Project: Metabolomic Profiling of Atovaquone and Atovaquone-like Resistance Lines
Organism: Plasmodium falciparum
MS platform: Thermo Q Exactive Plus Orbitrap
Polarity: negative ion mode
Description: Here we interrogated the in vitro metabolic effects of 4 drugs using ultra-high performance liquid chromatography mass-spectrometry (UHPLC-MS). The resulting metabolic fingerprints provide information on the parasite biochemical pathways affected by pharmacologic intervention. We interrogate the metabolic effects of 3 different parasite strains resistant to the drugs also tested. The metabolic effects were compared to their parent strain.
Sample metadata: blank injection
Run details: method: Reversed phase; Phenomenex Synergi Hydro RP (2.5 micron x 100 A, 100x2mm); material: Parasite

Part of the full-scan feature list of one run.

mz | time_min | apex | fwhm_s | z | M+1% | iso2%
141.028 | 0.20 | 5.8e4 | 3 | - | - | -
87.050 | 0.20 | 5.5e4 | 3 | - | - | -
236.992 | 0.78 | 3.4e5 | 4 | 1 | 4 | 16
187.010 | 0.78 | 1.8e5 | 5 | 1 | 5 | 14
176.981 | 0.78 | 9.3e4 | 4 | 1 | 10 | 38
258.940 | 0.78 | 8.1e4 | 4 | 1 | 21 | 18
238.981 | 0.78 | 7.6e4 | 5 | - | - | -
374.992 | 0.79 | 2.1e5 | 5 | 1 | 12 | 11
229.057 | 0.79 | 1.2e5 | 5 | 1 | 11 | 13
301.027 | 0.80 | 1.0e5 | 4 | 1 | 19 | 19
318.995 | 0.80 | 6.7e4 | 7 | 1 | 18 | 14
231.978 | 0.80 | 6.2e4 | 6 | - | - | -
441.018 | 0.81 | 1.5e5 | 5 | 1 | 18 | 17
425.040 | 0.81 | 7.0e4 | 4 | 1 | 28 | 28
456.996 | 0.81 | 6.7e4 | 6 | 1 | 16 | -
300.009 | 0.82 | 8.8e4 | 13 | 1 | 22 | -
523.021 | 0.82 | 6.8e4 | 4 | 1 | 29 | -
269.013 | 0.82 | 6.7e4 | 7 | - | - | -
507.043 | 0.82 | 6.3e4 | 4 | 1 | 29 | 22
400.998 | 0.82 | 5.4e4 | 5 | - | - | -
284.029 | 0.83 | 1.4e5 | 6 | 1 | 26 | 15
529.038 | 0.85 | 9.7e4 | 4 | 1 | 23 | -
141.005 | 0.85 | 5.7e4 | 7 | - | - | -
463.013 | 0.86 | 2.5e5 | 7 | 1 | 14 | 8
545.015 | 0.86 | 1.3e5 | 6 | 1 | 20 | -
627.018 | 0.86 | 9.6e4 | 5 | 1 | 17 | -
478.986 | 0.86 | 8.1e4 | 7 | 1 | 14 | 25
141.034 | 0.86 | 7.3e4 | 4 | - | - | -
560.989 | 0.86 | 5.7e4 | 6 | 1 | 21 | -
469.029 | 0.87 | 3.8e5 | 6 | 1 | 13 | -
551.032 | 0.87 | 1.7e5 | 6 | 1 | 15 | -
633.035 | 0.87 | 8.3e4 | 6 | 1 | 21 | -
485.003 | 0.88 | 1.9e5 | 6 | 1 | 15 | 7
291.007 | 0.88 | 1.0e5 | 8 | 1 | 9 | -
140.999 | 0.88 | 8.5e4 | 7 | - | - | -
649.010 | 0.88 | 7.9e4 | 5 | 1 | 15 | -
403.000 | 0.89 | 3.5e5 | 6 | 1 | 12 | 8
567.006 | 0.89 | 1.2e5 | 6 | 1 | 22 | -
418.974 | 0.89 | 5.9e4 | 6 | - | - | -
336.971 | 0.89 | 5.7e4 | 6 | - | - | -
